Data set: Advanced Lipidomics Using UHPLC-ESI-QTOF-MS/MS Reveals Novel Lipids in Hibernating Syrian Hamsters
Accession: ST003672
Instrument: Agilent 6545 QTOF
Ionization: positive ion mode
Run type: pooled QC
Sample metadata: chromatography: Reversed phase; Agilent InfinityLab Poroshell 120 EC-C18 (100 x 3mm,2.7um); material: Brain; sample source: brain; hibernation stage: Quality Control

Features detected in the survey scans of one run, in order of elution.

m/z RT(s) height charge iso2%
798.644 487 2.4e3 1 -
738.624 487 1.5e3 1 -
880.556 487 1.2e3 - -
744.542 487 1.1e3 - -
840.564 487 1.0e3 - -
922.564 487 8.3e2 1 -
506.391 487 7.9e2 - -
898.627 488 1.5e3 1 -
845.493 488 8.5e2 1 -
686.555 488 8.3e2 - -
735.567 489 1.8e3 - -
327.202 489 9.5e2 - -
824.660 490 3.4e3 1 22
823.512 490 2.6e3 - -
846.642 490 1.9e3 1 -
906.570 490 1.1e3 1 -
764.640 490 9.6e2 1 -
453.398 490 8.3e2 - -
881.564 491 8.7e3 1 21
782.649 491 4.3e3 1 -
806.647 491 2.7e3 1 -
862.607 491 1.4e3 1 -
444.308 491 1.3e3 - -
948.581 491 1.1e3 - -
715.526 491 7.5e2 - -
184.170 492 1.4e3 - -
162.113 492 9.0e2 - -
868.462 492 8.3e2 - -
890.637 493 1.8e3 - -
415.274 493 1.5e3 - -
831.632 493 1.3e3 1 -
802.605 493 1.3e3 1 -
625.518 493 7.7e2 - -
515.348 493 7.5e2 - -
395.305 494 6.1e3 1 11
878.637 494 5.3e3 1 22
429.289 494 4.9e3 1 -
848.627 494 3.7e3 1 18
457.321 494 3.1e3 - -
765.585 494 1.3e3 - -
794.572 494 1.2e3 - -
918.498 494 1.2e3 1 -
908.491 494 1.1e3 1 -
1554.053 494 9.4e2 1 57
1576.034 494 8.4e2 1 -
1598.017 494 7.9e2 1 -
409.321 495 5.7e3 1 8
443.305 495 4.8e3 - -
423.336 495 4.7e3 - -
892.504 495 3.7e3 1 17
1532.066 495 2.6e3 1 40
998.449 495 2.4e3 1 21
804.492 495 1.6e3 1 -
850.494 495 1.4e3 1 -
737.518 495 9.8e2 - -
339.289 495 9.7e2 - -
867.523 495 7.9e2 - -
725.517 496 7.5e3 1 15
836.598 496 4.3e3 1 -
731.606 496 2.7e3 1 18
855.634 496 2.4e3 1 25
852.490 496 2.3e3 1 -
736.528 496 1.2e3 - -
895.479 496 1.2e3 1 -
445.375 496 1.1e3 - -
687.548 496 8.4e2 - -
756.553 497 6.4e3 1 -
627.533 497 1.6e3 1 -
761.505 497 1.5e3 - -
814.606 497 1.3e3 1 -
571.429 497 8.4e2 - -
783.490 497 7.5e2 - -
778.538 498 3.8e3 1 -
772.640 498 1.4e3 - -
736.569 498 1.3e3 1 -
713.563 498 1.1e3 - -
226.134 498 8.5e2 - -
505.387 499 2.2e3 - -
138.128 499 1.8e3 - -
954.606 499 1.4e3 1 -
140.126 499 1.1e3 - -
104.992 499 9.5e2 - -
714.581 499 9.1e2 1 -
165.055 499 9.1e2 - -
447.346 499 8.3e2 - -
608.572 500 3.8e3 1 12
110.096 500 2.6e3 - -
178.125 500 1.1e3 - -
558.425 500 9.5e2 - -
126.111 501 1.7e3 - -
550.519 501 8.7e2 - -
572.501 501 8.3e2 - -
106.966 502 1.2e3 - -
213.009 502 9.2e2 - -
164.926 502 8.4e2 - -
130.159 503 5.1e3 - -
629.550 503 2.8e3 1 18
449.338 503 2.4e3 - -
703.533 503 8.6e2 - -
577.519 504 3.0e3 1 -
